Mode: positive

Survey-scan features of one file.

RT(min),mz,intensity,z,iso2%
16.20,579.553,4.6e1,-,-
16.20,229.143,3.2e1,-,-
16.20,570.599,3.1e1,-,-
16.20,575.530,2.8e1,-,-
16.20,141.978,2.8e1,-,-
16.21,642.599,3.8e1,-,-
16.21,666.688,3.5e1,-,-
16.21,511.505,2.5e1,-,-
16.21,728.704,2.4e1,-,-
16.21,243.883,1.9e1,-,-
16.21,715.192,1.3e1,-,-
16.21,685.655,1.0e1,-,-
16.22,562.541,5.3e1,-,-
16.22,700.667,3.3e1,-,-
16.22,633.618,3.3e1,-,-
16.22,663.669,3.3e1,-,-
16.22,542.572,2.7e1,-,-
16.22,112.516,1.5e1,-,-
16.23,607.592,4.8e1,-,-
16.23,619.592,3.8e1,-,-
16.23,546.502,3.1e1,-,-
16.23,338.338,2.5e1,-,-
16.23,525.521,2.1e1,-,-
16.23,515.354,1.6e1,-,-
16.23,573.390,1.4e1,-,-
16.23,625.520,1.4e1,-,-
16.23,124.086,1.1e1,-,-
16.24,536.512,5.0e1,-,-
16.24,660.635,4.6e1,-,-
16.24,658.626,4.5e1,-,-
16.24,647.636,3.6e1,-,-
16.24,496.487,2.8e1,-,-
16.24,520.472,2.5e1,-,-
16.24,484.488,2.0e1,-,-
16.24,185.117,1.4e1,-,-
16.24,603.397,1.1e1,-,-
16.24,610.629,4.7e1,-,-
16.24,625.651,3.1e1,-,-
16.24,555.564,3.0e1,-,-
16.25,634.152,4.9e1,-,-
16.25,184.986,4.2e1,-,-
16.25,600.547,3.6e1,-,-
16.26,644.615,4.6e1,1,-
16.26,512.513,3.6e1,-,-
16.26,535.509,2.4e1,-,-
16.27,548.512,5.0e1,-,-
16.27,593.589,4.2e1,-,-
16.27,605.574,3.8e1,-,-
16.27,526.531,3.7e1,-,-
16.27,494.471,3.0e1,-,-
16.27,637.654,2.9e1,-,-
16.27,419.317,1.8e1,-,-
16.27,653.686,1.6e1,-,-
16.27,102.074,1.1e1,-,-
16.28,549.517,3.1e1,-,-
16.28,670.627,2.8e1,-,-
16.28,158.964,2.7e1,-,-
16.28,532.477,2.6e1,-,-
16.28,732.732,1.9e1,-,-
16.28,693.690,1.7e1,-,-
16.28,710.656,1.0e1,-,-
16.29,630.585,4.7e1,-,-
16.29,589.555,3.6e1,-,-
16.29,623.621,3.2e1,-,-
16.29,680.707,3.1e1,-,-
16.29,639.662,2.7e1,-,-
16.29,686.658,2.6e1,-,-
16.29,498.501,2.5e1,-,-
16.29,514.523,1.7e1,-,-
16.29,585.500,1.5e1,-,-
16.29,530.461,1.2e1,-,-
16.30,508.480,3.5e1,-,-
16.30,589.538,2.7e1,-,-
16.30,659.627,2.4e1,-,-
16.30,140.997,2.4e1,-,-
16.30,182.966,2.2e1,-,-
16.30,641.577,1.9e1,-,-
16.30,487.365,1.2e1,-,-
16.30,660.635,4.9e1,1,-
16.30,652.660,4.8e1,-,-
16.30,593.579,4.6e1,-,-
16.30,553.557,3.8e1,-,-
16.30,584.610,2.8e1,-,-
16.30,657.620,1.5e1,-,-
16.30,571.487,1.2e1,-,-
16.30,105.956,1.1e1,-,-
16.31,688.678,3.2e1,-,-
16.31,746.757,1.6e1,-,-
16.32,540.550,4.2e1,-,-
16.32,614.558,3.3e1,-,-
16.32,677.676,2.9e1,-,-
16.32,730.701,2.0e1,-,-
16.32,728.674,1.6e1,-,-
16.32,742.707,1.1e1,-,-
16.33,664.674,5.4e1,-,-
16.33,591.559,4.4e1,-,-
16.33,609.611,4.0e1,-,-
16.33,143.962,3.7e1,-,-
16.33,563.542,2.6e1,-,-
16.33,304.972,2.0e1,-,-
16.33,559.372,1.4e1,-,-
16.34,577.538,3.6e1,-,-
16.34,656.608,3.6e1,-,-
16.34,229.139,3.2e1,-,-
16.34,686.653,3.2e1,-,-
16.34,631.589,3.2e1,-,-
16.34,603.557,2.6e1,-,-
16.34,689.655,2.3e1,-,-
16.34,525.517,2.1e1,-,-
16.34,677.569,1.1e1,-,-
16.35,625.652,3.6e1,-,-
16.35,146.981,3.5e1,-,-
16.35,621.605,3.5e1,-,-
16.35,617.578,3.2e1,-,-
16.35,659.637,2.5e1,-,-
16.35,140.999,2.4e1,-,-
16.35,525.526,2.3e1,-,-
16.35,103.956,2.1e1,-,-
16.35,712.677,2.1e1,-,-
16.35,673.648,2.1e1,-,-
16.35,515.354,2.0e1,-,-
16.35,554.428,1.7e1,-,-
16.35,478.426,1.2e1,-,-
16.35,581.588,4.4e1,-,-
16.35,635.636,3.6e1,-,-
16.35,706.709,2.6e1,-,-
16.35,716.705,2.3e1,-,-
16.35,528.552,2.1e1,-,-
16.35,514.533,2.0e1,-,-
16.35,547.488,1.8e1,-,-
16.35,124.086,1.4e1,-,-
16.36,628.585,3.7e1,-,-
16.36,665.666,2.6e1,-,-
16.36,629.575,2.3e1,-,-
16.36,518.475,1.9e1,-,-
16.36,186.149,1.7e1,-,-
16.36,223.986,1.4e1,-,-
16.37,540.542,5.0e1,-,-
16.37,605.573,4.2e1,-,-
16.37,413.270,3.8e1,-,-
16.37,619.600,3.1e1,-,-
16.37,498.495,2.9e1,-,-
16.37,613.184,2.6e1,-,-
16.37,158.964,2.5e1,-,-
16.37,471.334,2.4e1,-,-
16.37,535.499,2.4e1,-,-
16.37,141.987,1.8e1,-,-
16.37,722.756,1.6e1,-,-
16.37,136.024,1.6e1,-,-
16.37,545.471,1.5e1,-,-
16.38,579.565,4.3e1,-,-
16.38,524.513,4.0e1,-,-
16.38,645.606,2.9e1,-,-
16.38,480.444,2.6e1,-,-
16.38,621.438,2.6e1,-,-
16.38,547.504,2.5e1,-,-
16.38,485.352,2.3e1,-,-
16.38,734.745,1.6e1,-,-
16.38,521.470,1.6e1,-,-
16.39,605.583,4.5e1,-,-
16.39,593.584,3.9e1,-,-
16.39,526.539,3.8e1,-,-
16.39,600.551,3.3e1,-,-
16.39,675.657,2.4e1,-,-
16.39,598.522,2.3e1,-,-
16.39,698.655,2.2e1,-,-
16.39,519.472,1.3e1,-,-
16.39,173.078,1.0e1,-,-
16.40,560.518,3.4e1,-,-
16.40,601.554,3.3e1,-,-
16.40,129.989,3.1e1,-,-
16.40,625.197,2.7e1,-,-
16.40,511.501,2.1e1,-,-
16.40,627.561,1.9e1,-,-
16.40,103.960,1.9e1,-,-
16.40,171.154,1.2e1,-,-
16.41,616.584,5.5e1,-,-
16.41,680.687,3.8e1,-,-
16.41,574.535,3.7e1,-,-
16.41,638.221,3.5e1,-,-
16.41,658.621,3.0e1,-,-
16.41,537.519,2.7e1,-,-
16.41,520.483,2.7e1,-,-
16.41,613.184,2.6e1,-,-
16.41,542.559,2.2e1,-,-
16.41,614.177,2.1e1,-,-
16.41,182.187,1.9e1,-,-
16.41,671.643,1.6e1,-,-
16.41,273.166,3.9e1,-,-
16.41,637.643,3.5e1,-,-
16.41,441.309,3.3e1,-,-
16.41,534.498,3.3e1,-,-
16.41,615.149,3.2e1,-,-
16.41,570.584,3.0e1,-,-
16.41,555.561,2.9e1,-,-
16.41,677.673,2.7e1,-,-
16.41,471.324,2.5e1,-,-
16.41,687.671,1.9e1,-,-
16.41,667.688,1.8e1,-,-
16.41,217.106,1.5e1,-,-
16.42,591.572,3.6e1,-,-
16.42,704.708,3.1e1,-,-
16.42,546.492,3.1e1,-,-
16.42,512.512,3.0e1,-,-
16.42,611.630,3.0e1,-,-
16.42,551.535,2.3e1,-,-
16.42,482.461,2.3e1,-,-
16.42,616.139,2.0e1,-,-
16.42,927.229,1.6e1,-,-
16.42,541.542,1.5e1,-,-
16.42,754.723,1.2e1,-,-
16.42,105.955,1.0e1,-,-
16.43,607.584,4.7e1,-,-
16.43,624.195,4.5e1,-,-
16.43,536.516,4.1e1,-,-
16.43,644.604,3.8e1,-,-
16.43,677.682,2.4e1,-,-
16.43,103.955,2.3e1,-,-
16.43,659.619,2.1e1,-,-
16.43,430.909,1.6e1,-,-
16.43,406.320,1.2e1,-,-
16.43,142.991,9.7e0,-,-
16.44,674.656,5.3e1,-,-
16.44,506.465,3.0e1,-,-
16.44,613.173,2.8e1,-,-
16.44,589.546,2.5e1,-,-
16.44,544.480,1.5e1,-,-
16.45,554.563,5.4e1,-,-
16.45,630.588,5.0e1,-,-
16.45,678.677,4.0e1,-,-
16.45,526.530,3.1e1,-,-
16.45,102.126,2.8e1,-,-
16.45,651.657,2.8e1,-,-
16.45,718.728,2.4e1,-,-
16.45,643.587,1.5e1,-,-
16.45,113.017,1.1e1,-,-
16.45,585.620,1.0e1,-,-
16.46,672.645,3.7e1,-,-
16.46,509.489,2.2e1,-,-
16.46,532.481,2.1e1,-,-
16.46,541.564,2.0e1,-,-
16.46,482.471,1.5e1,-,-
16.46,304.301,1.0e1,-,-
16.46,577.546,3.8e1,-,-
16.46,600.550,3.6e1,-,-
16.46,642.600,3.5e1,-,-
16.46,498.503,2.4e1,-,-
16.46,136.025,2.1e1,-,-
16.46,487.357,1.5e1,-,-
16.46,243.888,1.4e1,-,-
16.46,170.092,1.2e1,-,-
16.47,576.543,5.3e1,-,-
16.47,615.558,2.9e1,-,-
16.47,631.591,2.8e1,-,-
16.47,670.637,2.2e1,-,-
16.47,626.200,2.0e1,-,-
16.48,660.640,4.6e1,-,-
16.48,602.553,4.6e1,-,-
16.48,652.671,4.5e1,-,-
16.48,595.597,4.3e1,-,-
16.48,146.979,3.5e1,-,-
16.48,686.633,2.9e1,-,-
16.48,508.478,2.8e1,-,-
16.48,182.191,2.5e1,-,-
16.48,625.663,2.4e1,-,-
16.48,496.481,2.4e1,-,-
16.48,515.352,1.8e1,-,-
16.48,705.492,1.5e1,-,-
16.48,519.465,1.0e1,-,-
16.48,486.494,1.0e1,-,-
16.49,652.661,4.0e1,-,-
16.49,692.699,3.2e1,-,-
16.49,471.333,2.9e1,-,-
16.49,399.303,2.0e1,-,-
16.49,100.507,1.7e1,-,-
16.49,705.522,1.3e1,-,-
16.49,149.027,1.1e1,-,-
16.49,641.683,9.6e0,-,-
16.50,624.642,5.4e1,-,-
16.50,593.573,4.4e1,-,-
16.50,273.167,4.1e1,-,-
16.50,609.604,3.2e1,-,-
16.50,215.127,2.9e1,-,-
16.50,629.575,2.0e1,-,-
16.50,430.919,1.9e1,-,-
16.50,102.091,1.5e1,-,-
16.50,484.482,1.4e1,-,-
16.51,588.541,4.7e1,-,-
16.51,226.953,4.2e1,-,-
16.51,569.583,2.8e1,-,-
16.51,631.598,2.5e1,-,-
16.51,654.593,2.3e1,-,-
16.51,103.959,2.1e1,-,-
16.51,542.567,1.7e1,-,-
16.52,550.530,5.4e1,-,-
16.52,548.513,4.5e1,-,-
16.52,603.565,4.3e1,-,-
16.52,158.962,3.1e1,-,-
16.52,575.521,2.9e1,-,-
16.52,706.733,2.8e1,-,-
16.52,535.485,2.2e1,-,-
16.52,684.657,2.1e1,-,-
16.52,613.529,1.8e1,-,-
16.52,528.535,1.7e1,-,-
16.52,497.489,1.7e1,-,-
16.52,401.935,1.6e1,-,-
16.52,554.564,5.2e1,-,-
16.52,441.298,3.5e1,-,-
16.52,647.622,3.3e1,-,-
16.52,653.676,2.0e1,-,-
16.52,397.296,1.8e1,-,-
16.52,359.241,1.4e1,-,-
16.53,265.962,4.7e1,-,-
16.53,546.497,3.1e1,-,-
16.53,512.511,3.0e1,-,-
16.53,556.578,2.4e1,-,-
16.53,157.086,1.4e1,-,-
16.53,821.538,1.3e1,-,-
16.53,259.149,1.3e1,-,-
16.53,542.452,1.3e1,-,-
16.53,500.517,1.1e1,-,-
16.54,666.689,3.7e1,-,-
16.54,686.650,2.8e1,-,-
16.54,544.476,2.2e1,-,-
16.54,742.726,1.8e1,-,-
16.54,170.098,1.8e1,-,-
16.54,709.705,1.4e1,-,-
16.55,510.497,3.3e1,-,-
16.55,672.635,3.1e1,1,-
16.55,586.528,2.9e1,-,-
16.55,553.553,2.8e1,-,-
16.55,693.704,2.2e1,-,-
16.55,621.422,2.1e1,-,-
16.55,484.472,1.7e1,-,-
16.55,217.108,1.6e1,-,-
16.56,550.523,5.3e1,-,-
16.56,591.559,3.5e1,-,-
16.56,628.580,3.1e1,-,-
16.56,215.123,3.0e1,-,-
16.56,670.626,2.8e1,-,-
16.56,651.666,2.5e1,-,-
16.56,584.600,2.5e1,-,-
16.56,661.624,2.4e1,-,-
16.56,496.488,2.3e1,-,-
16.56,665.666,2.1e1,-,-
16.57,638.645,4.5e1,-,-
16.57,540.543,4.4e1,-,-
16.57,536.520,4.3e1,-,-
16.57,146.981,3.6e1,-,-
16.57,572.514,2.5e1,-,-
16.57,535.495,2.0e1,-,-
16.57,498.503,1.7e1,-,-
16.57,632.613,5.3e1,-,-
16.57,602.563,5.0e1,-,-
16.57,577.537,3.0e1,-,-
16.57,215.127,2.8e1,-,-
16.57,186.148,2.2e1,-,-
16.57,645.614,2.1e1,-,-
16.57,626.655,1.4e1,-,-
16.58,610.620,5.1e1,-,-
16.58,607.592,4.4e1,-,-
16.58,593.586,3.8e1,-,-
16.58,542.559,2.5e1,-,-
16.58,506.469,2.1e1,-,-
16.58,559.387,1.7e1,-,-
16.58,571.482,1.5e1,-,-
16.59,589.544,3.1e1,-,-
16.59,304.975,2.7e1,-,-
16.59,541.554,1.8e1,-,-
16.59,338.337,1.8e1,-,-
16.59,708.715,1.8e1,-,-
16.59,530.466,1.7e1,-,-
16.59,734.781,1.4e1,-,-
16.59,406.328,1.1e1,-,-
16.60,660.638,5.3e1,-,-
16.60,565.540,3.6e1,-,-
16.60,688.675,3.3e1,-,-
16.60,702.677,2.8e1,-,-
16.60,642.591,2.5e1,-,-
16.60,518.466,1.6e1,-,-
16.61,631.588,2.4e1,-,-
16.61,671.638,1.7e1,-,-
16.61,571.593,1.2e1,-,-
16.62,664.655,4.7e1,-,-
16.62,666.684,3.8e1,-,-
16.62,522.508,2.9e1,-,-
16.62,714.675,2.8e1,-,-
16.62,613.543,2.6e1,-,-
16.62,573.504,2.5e1,-,-
16.62,558.482,1.8e1,-,-
16.62,521.489,1.5e1,-,-
16.62,519.464,1.1e1,-,-
16.63,646.626,4.1e1,-,-
16.63,647.621,3.4e1,-,-
16.63,619.599,2.9e1,-,-
16.63,677.667,2.8e1,-,-
16.63,539.538,2.5e1,-,-
16.63,442.311,1.2e1,-,-
16.63,171.149,1.2e1,-,-
16.63,626.563,2.3e1,-,-
